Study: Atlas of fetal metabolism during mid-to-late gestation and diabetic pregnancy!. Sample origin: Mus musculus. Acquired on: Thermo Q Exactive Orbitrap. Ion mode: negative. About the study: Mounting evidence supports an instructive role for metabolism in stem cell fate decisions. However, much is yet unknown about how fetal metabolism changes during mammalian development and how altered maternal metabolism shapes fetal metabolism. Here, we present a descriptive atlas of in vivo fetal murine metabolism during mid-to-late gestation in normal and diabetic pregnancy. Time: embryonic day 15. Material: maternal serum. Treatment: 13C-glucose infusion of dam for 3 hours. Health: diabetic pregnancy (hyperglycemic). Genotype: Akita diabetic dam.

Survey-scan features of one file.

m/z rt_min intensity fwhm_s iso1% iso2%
352.888 8.92 5.2e4 16 - -
198.916 8.92 4.6e4 19 - -
210.006 8.92 4.5e4 13 - -
96.978 8.98 4.8e5 19 - -
412.880 8.98 3.8e5 19 - -
96.993 8.98 3.6e5 10 - -
136.022 8.98 3.1e5 16 - -
196.949 8.98 3.1e5 16 - -
96.959 8.98 3.0e5 16 - -
334.878 8.98 2.7e5 16 - -
196.893 8.98 2.6e5 16 - -
414.844 8.98 2.6e5 16 - -
294.926 8.98 2.6e5 16 - -
314.904 8.98 2.3e5 19 - -
194.974 8.98 1.7e5 13 - -
216.927 8.98 1.7e5 26 - -
510.857 8.98 1.4e5 16 - -
195.018 8.98 1.3e5 13 - -
194.935 8.98 1.3e5 16 - -
96.981 8.98 1.1e5 19 - -
510.991 8.98 1.0e5 19 - -
308.056 8.98 9.5e4 29 - -
432.854 8.98 7.5e4 16 - -
136.960 8.98 5.0e4 29 - -
78.965 8.98 4.5e4 16 - -
534.802 8.98 3.2e4 13 - -
389.143 8.98 3.2e4 25 - -
406.032 8.98 2.8e4 19 - -
610.797 9.03 4.6e5 16 - -
488.875 9.03 4.5e5 16 - -
140.916 9.03 3.8e5 19 - -
258.990 9.03 3.4e5 19 9 -
401.067 9.03 2.8e5 19 22 -
356.967 9.03 2.4e5 16 - -
510.842 9.03 2.3e5 16 - -
412.867 9.03 2.0e5 19 - -
158.924 9.03 1.5e5 16 - -
220.882 9.03 1.4e5 13 - -
586.851 9.03 1.4e5 13 - -
118.950 9.03 1.2e5 29 - -
122.905 9.03 1.2e5 19 - -
487.035 9.03 1.1e5 16 - -
624.798 9.03 1.1e5 16 - -
238.893 9.03 9.0e4 16 - -
277.032 9.03 7.9e4 23 - -
341.086 9.03 7.4e4 16 - -
137.024 9.03 6.0e4 19 - -
722.774 9.03 5.7e4 13 - -
499.044 9.03 5.5e4 16 - -
608.820 9.03 5.2e4 13 - -
136.948 9.03 4.8e4 29 - -
526.821 9.03 4.8e4 13 - -
585.011 9.03 3.7e4 13 - -
512.841 9.03 3.4e4 13 - -
391.110 9.03 3.3e4 16 - -
96.007 9.03 3.2e4 84 - -
552.800 9.03 2.7e4 19 - -
254.980 9.03 2.5e4 29 - -
85.003 9.03 2.1e4 30 - -
96.943 9.08 3.9e5 16 - -
288.011 9.08 3.4e5 16 - -
385.988 9.08 1.8e5 16 - -
96.971 9.08 1.7e5 22 - -
704.957 9.08 1.6e5 22 - -
358.983 9.08 1.6e5 16 - -
720.935 9.08 1.5e5 22 - -
238.976 9.08 1.3e5 13 - -
182.896 9.08 1.0e5 58 - -
96.962 9.08 1.0e5 22 - -
818.911 9.08 9.4e4 19 - -
259.021 9.08 8.0e4 25 - -
172.023 9.08 4.5e4 55 - -
802.935 9.08 4.4e4 16 - -
504.009 9.08 4.1e4 16 - -
407.088 9.08 4.0e4 26 - -
78.939 9.08 3.6e4 13 - -
388.856 9.08 3.5e4 22 - -
182.946 9.08 2.8e4 59 - -
224.082 9.08 2.5e4 75 - -
275.021 9.14 3.6e5 13 - -
133.017 9.14 3.6e5 19 - -
133.023 9.14 2.7e5 13 - -
96.979 9.14 2.5e5 19 - -
606.981 9.14 2.4e5 25 27 18
133.003 9.14 2.2e5 16 - -
622.958 9.14 1.5e5 25 - -
212.004 9.14 1.3e5 16 - -
98.023 9.14 1.0e5 25 - -
274.024 9.14 9.5e4 13 - -
114.969 9.14 7.4e4 19 - -
115.038 9.14 5.1e4 444 - -
432.975 9.14 4.1e4 22 - -
180.950 9.14 3.9e4 19 - -
91.038 9.14 3.8e4 84 - -
134.056 9.14 3.3e4 19 - -
840.885 9.14 3.3e4 13 - -
726.937 9.14 3.2e4 22 - -
164.953 9.14 3.0e4 56 - -
291.050 9.14 2.0e4 22 - -
156.101 9.14 1.9e4 42 - -
524.981 9.19 3.8e5 29 14 -
509.004 9.19 3.7e5 29 21 -
71.012 9.19 3.6e5 16 - -
133.006 9.19 2.7e5 16 - -
133.001 9.19 2.3e5 16 - -
133.033 9.19 2.1e5 19 - -
133.019 9.19 1.8e5 22 - -
133.021 9.19 1.6e5 16 - -
132.991 9.19 1.4e5 19 - -
308.991 9.19 1.3e5 13 - -
118.012 9.19 9.6e4 19 - -
182.954 9.19 9.3e4 100 - -
182.956 9.19 8.5e4 42 - -
72.991 9.19 8.1e4 19 - -
244.963 9.19 6.2e4 90 - -
386.969 9.19 5.8e4 19 - -
171.137 9.19 5.6e4 90 - -
267.034 9.19 4.8e4 13 - -
129.998 9.19 4.2e4 39 - -
742.908 9.19 4.2e4 19 - -
184.894 9.19 2.8e4 35 - -
241.216 9.19 2.5e4 84 - -
182.988 9.24 1.1e5 94 - -
431.014 9.24 1.1e5 19 - -
295.004 9.24 9.5e4 22 - -
96.976 9.24 8.2e4 84 - -
839.040 9.24 8.1e4 19 - -
463.050 9.24 7.8e4 16 - -
823.062 9.24 7.8e4 16 42 -
291.218 9.24 6.8e4 29 - -
530.986 9.24 6.2e4 13 - -
447.072 9.24 6.1e4 12 - -
329.192 9.24 5.5e4 16 - -
855.017 9.24 4.5e4 12 - -
184.893 9.24 3.7e4 81 - -
246.960 9.24 2.5e4 78 - -
236.987 9.30 3.0e5 16 - -
235.990 9.30 9.9e4 13 - -
433.009 9.30 9.8e4 22 - -
314.963 9.30 9.8e4 12 - -
553.095 9.30 9.4e4 19 - -
757.041 9.30 8.7e4 22 - -
448.987 9.30 6.7e4 22 - -
164.508 9.30 5.0e4 16 - -
89.041 9.30 2.7e4 78 - -
335.156 9.35 3.9e5 16 21 -
741.064 9.35 2.3e5 26 48 20
328.870 9.35 1.6e5 22 - -
183.027 9.35 1.2e5 22 - -
607.129 9.35 1.1e5 22 - -
105.018 9.35 9.3e4 39 - -
535.047 9.35 9.0e4 22 32 -
692.076 9.35 5.8e4 16 101 -
310.160 9.35 5.2e4 13 - -
405.126 9.35 4.4e4 39 - -
299.154 9.35 3.8e4 39 - -
112.984 9.35 3.3e4 84 - -
430.999 9.35 2.8e4 16 - -
293.134 9.40 2.1e5 45 - -
313.169 9.40 1.7e5 16 - -
527.057 9.40 1.4e5 19 55 -
182.935 9.40 1.2e5 163 - -
346.991 9.40 7.8e4 22 - -
341.175 9.40 7.7e4 19 - -
665.068 9.40 6.2e4 19 - -
99.007 9.40 5.8e4 22 - -
80.964 9.40 5.3e4 35 - -
187.107 9.40 5.2e4 16 - -
391.007 9.40 4.5e4 22 - -
621.208 9.40 4.2e4 16 - -
185.026 9.40 4.1e4 81 - -
328.985 9.40 2.5e4 16 - -
95.003 9.40 2.2e4 81 - -
152.985 9.46 2.7e5 16 - -
725.087 9.46 1.9e5 23 52 42
164.034 9.46 1.1e5 48 - -
258.977 9.46 9.6e4 16 - -
684.087 9.46 7.0e4 16 119 -
519.069 9.46 6.2e4 16 54 -
289.114 9.46 5.4e4 13 - -
973.123 9.46 5.2e4 19 - -
99.043 9.46 2.7e4 26 - -
643.589 9.51 9.8e4 16 - -
329.003 9.51 6.3e4 26 - -
74.992 9.51 5.9e4 35 - -
199.169 9.51 5.6e4 84 - -
397.020 9.51 3.5e4 13 - -
425.079 9.57 4.5e5 19 - -
335.033 9.57 3.9e5 26 18 -
347.001 9.57 2.4e5 48 - -
635.599 9.57 2.4e5 13 83 -
627.610 9.57 1.3e5 13 - -
348.996 9.57 1.1e5 29 - -
172.996 9.57 9.9e4 38 - -
800.117 9.57 4.2e4 13 - -
156.073 9.62 4.1e5 22 - -
705.088 9.62 3.6e5 19 28 -
478.069 9.62 3.1e5 22 50 -
156.016 9.62 2.9e5 22 - -
78.263 9.62 2.8e5 29 - -
